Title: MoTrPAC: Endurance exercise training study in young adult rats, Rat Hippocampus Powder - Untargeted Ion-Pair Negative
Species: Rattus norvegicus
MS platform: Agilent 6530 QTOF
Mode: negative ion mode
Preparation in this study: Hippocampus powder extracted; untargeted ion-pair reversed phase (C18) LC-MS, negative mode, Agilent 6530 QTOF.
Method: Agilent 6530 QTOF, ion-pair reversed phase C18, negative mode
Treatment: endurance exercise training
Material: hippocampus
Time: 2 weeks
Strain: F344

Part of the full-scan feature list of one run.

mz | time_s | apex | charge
565.286 | 946 | 1.6e3 | -
713.296 | 946 | 1.4e3 | -
628.318 | 946 | 1.3e3 | 1
1041.039 | 946 | 1.0e3 | -
798.274 | 946 | 1.0e3 | -
543.342 | 947 | 4.4e3 | 1
925.261 | 947 | 3.1e3 | -
540.366 | 947 | 2.8e3 | -
1180.194 | 947 | 2.4e3 | -
1010.239 | 947 | 2.2e3 | 1
883.251 | 947 | 1.4e3 | -
621.333 | 947 | 1.2e3 | -
670.331 | 948 | 3.9e3 | 1
840.285 | 948 | 3.7e3 | -
952.403 | 948 | 2.5e3 | 1
755.307 | 949 | 3.3e3 | -
415.306 | 949 | 2.3e3 | -
464.314 | 949 | 2.2e3 | -
1095.215 | 949 | 1.8e3 | -
905.518 | 949 | 1.1e3 | -
771.440 | 949 | 1.1e3 | -
469.030 | 950 | 1.1e3 | -
329.250 | 952 | 2.7e3 | -
953.040 | 952 | 1.6e3 | -
569.358 | 953 | 3.4e3 | 1
566.382 | 953 | 2.4e3 | -
611.371 | 953 | 1.6e3 | -
877.497 | 953 | 1.1e3 | 1
824.292 | 953 | 1.1e3 | -
997.740 | 953 | 9.9e2 | -
486.876 | 954 | 2.9e3 | -
596.357 | 954 | 2.0e3 | 1
1122.996 | 954 | 1.7e3 | 1
610.372 | 954 | 1.3e3 | -
739.317 | 954 | 1.1e3 | -
305.249 | 955 | 2.5e3 | -
491.323 | 955 | 1.1e3 | -
390.227 | 955 | 1.1e3 | -
701.401 | 955 | 1.1e3 | -
387.251 | 955 | 1.0e3 | -
715.416 | 956 | 2.3e3 | 1
651.079 | 956 | 1.3e3 | -
552.352 | 957 | 3.8e3 | -
1075.153 | 957 | 3.3e3 | 1
1160.128 | 957 | 2.7e3 | 1
744.286 | 957 | 1.4e3 | -
459.350 | 957 | 1.2e3 | -
914.244 | 957 | 1.2e3 | -
543.305 | 957 | 1.1e3 | -
829.263 | 957 | 1.1e3 | -
543.337 | 957 | 1.1e3 | -
905.196 | 958 | 4.4e3 | 1
562.312 | 958 | 4.2e3 | -
562.356 | 958 | 2.2e3 | -
574.332 | 958 | 1.9e3 | -
283.264 | 958 | 1.7e3 | -
647.290 | 958 | 1.6e3 | -
644.318 | 958 | 1.4e3 | -
990.177 | 959 | 3.3e3 | 1
1003.672 | 960 | 3.4e3 | 1
1173.626 | 960 | 2.2e3 | 1
1088.650 | 960 | 2.0e3 | 1
553.357 | 960 | 1.6e3 | -
1181.196 | 961 | 2.5e3 | -
749.357 | 961 | 2.0e3 | 1
143.991 | 961 | 1.6e3 | -
746.384 | 961 | 1.5e3 | -
1105.739 | 961 | 1.5e3 | 1
1051.517 | 961 | 1.3e3 | -
494.329 | 961 | 1.3e3 | -
752.332 | 962 | 2.7e3 | -
506.326 | 962 | 1.9e3 | -
508.340 | 962 | 1.5e3 | -
834.534 | 962 | 1.4e3 | 1
1136.495 | 962 | 9.7e2 | -
425.188 | 963 | 2.3e3 | -
507.192 | 963 | 2.2e3 | 1
945.575 | 963 | 1.7e3 | -
923.865 | 963 | 1.4e3 | -
924.867 | 963 | 1.3e3 | -
700.435 | 963 | 1.3e3 | -
948.550 | 963 | 1.2e3 | -
589.196 | 963 | 1.0e3 | -
615.458 | 964 | 4.3e3 | 1
860.599 | 964 | 3.5e3 | 1
305.249 | 964 | 2.1e3 | -
811.677 | 964 | 1.7e3 | 1
583.470 | 964 | 1.7e3 | -
949.552 | 964 | 1.3e3 | -
697.462 | 964 | 1.1e3 | -
1182.198 | 964 | 1.1e3 | -
790.592 | 964 | 1.0e3 | -
922.287 | 964 | 9.7e2 | -
504.217 | 965 | 2.9e3 | 1
618.433 | 965 | 2.9e3 | 1
863.573 | 965 | 2.7e3 | 1
837.309 | 965 | 1.5e3 | -
753.333 | 965 | 1.2e3 | -
558.329 | 965 | 1.1e3 | -
583.246 | 965 | 1.0e3 | -
592.169 | 965 | 9.7e2 | -
501.243 | 966 | 2.5e3 | -
437.144 | 966 | 1.6e3 | -
568.358 | 966 | 1.2e3 | -
866.299 | 967 | 1.6e3 | 1
586.221 | 967 | 1.6e3 | -
586.532 | 967 | 1.4e3 | -
568.315 | 967 | 9.7e2 | -
608.393 | 968 | 4.6e3 | 1
951.278 | 968 | 1.2e3 | 1
1036.252 | 968 | 1.0e3 | -
696.347 | 969 | 1.4e3 | 1
641.473 | 969 | 1.3e3 | -
537.488 | 970 | 3.7e3 | 1
904.554 | 970 | 1.5e3 | -
835.051 | 970 | 1.1e3 | -
609.486 | 970 | 9.9e2 | -
781.322 | 970 | 9.9e2 | -
804.613 | 971 | 4.2e3 | 1
611.544 | 971 | 1.6e3 | -
949.879 | 971 | 1.4e3 | 1
669.458 | 971 | 1.2e3 | -
854.624 | 971 | 1.2e3 | -
416.242 | 972 | 4.3e3 | -
667.489 | 972 | 4.0e3 | 1
635.502 | 972 | 3.7e3 | 1
451.204 | 972 | 3.3e3 | -
670.463 | 972 | 3.2e3 | 1
413.267 | 972 | 2.6e3 | 1
527.258 | 972 | 2.2e3 | 1
907.530 | 972 | 1.8e3 | -
732.454 | 972 | 1.3e3 | -
830.627 | 972 | 1.1e3 | -
612.237 | 972 | 1.1e3 | -
536.183 | 972 | 1.0e3 | -
445.256 | 973 | 4.8e3 | 1
533.206 | 973 | 1.9e3 | 1
463.159 | 973 | 1.9e3 | -
717.503 | 973 | 1.5e3 | -
889.726 | 973 | 1.4e3 | -
983.818 | 973 | 1.1e3 | 1
1026.200 | 973 | 1.1e3 | -
530.232 | 974 | 2.0e3 | -
727.646 | 974 | 1.6e3 | -
752.466 | 974 | 1.0e3 | -
1003.995 | 974 | 9.7e2 | 1
612.547 | 975 | 1.1e3 | -
825.598 | 976 | 1.0e3 | -
719.247 | 977 | 3.6e3 | -
889.202 | 977 | 2.7e3 | 1
804.225 | 978 | 3.5e3 | 1
974.180 | 978 | 3.5e3 | 1
634.270 | 979 | 3.7e3 | 1
546.318 | 979 | 2.2e3 | -
1059.157 | 979 | 1.8e3 | 1
1144.134 | 979 | 1.7e3 | 1
418.299 | 979 | 1.2e3 | -
720.250 | 980 | 1.3e3 | -
629.447 | 982 | 1.3e3 | -
444.316 | 983 | 2.5e3 | 1
493.324 | 984 | 9.9e2 | -
506.243 | 985 | 1.0e3 | -
112.986 | 986 | 1.7e3 | -
569.357 | 986 | 1.2e3 | -
474.977 | 986 | 1.1e3 | -
445.368 | 986 | 1.1e3 | -
566.101 | 986 | 9.8e2 | -
791.587 | 987 | 1.6e3 | -
443.247 | 987 | 1.2e3 | -
1049.007 | 987 | 9.8e2 | 2
889.519 | 988 | 1.3e3 | 1
467.289 | 988 | 1.3e3 | -
884.609 | 989 | 9.8e2 | -
861.505 | 990 | 1.7e3 | 1
1084.525 | 990 | 1.4e3 | -
913.583 | 990 | 1.2e3 | 1
307.264 | 990 | 1.2e3 | -
401.899 | 991 | 2.5e3 | -
845.591 | 991 | 1.1e3 | -
1073.009 | 992 | 4.4e3 | 2
1094.014 | 992 | 1.4e3 | 2
1157.988 | 993 | 1.3e3 | 2
1083.025 | 994 | 2.2e3 | 2
1115.500 | 994 | 2.2e3 | 2
269.249 | 994 | 1.3e3 | -
1084.026 | 995 | 1.8e3 | -
937.584 | 995 | 9.9e2 | -
1116.501 | 996 | 1.6e3 | -
937.516 | 996 | 1.1e3 | -
527.309 | 996 | 1.0e3 | -
768.523 | 998 | 1.4e3 | -
572.313 | 999 | 1.6e3 | -
748.485 | 999 | 1.1e3 | -
768.540 | 1000 | 1.7e3 | -
396.147 | 1000 | 1.4e3 | -
876.545 | 1000 | 1.0e3 | -
459.330 | 1001 | 1.5e3 | -
492.320 | 1002 | 1.6e3 | -
904.544 | 1002 | 1.3e3 | 1
805.632 | 1003 | 3.0e3 | -
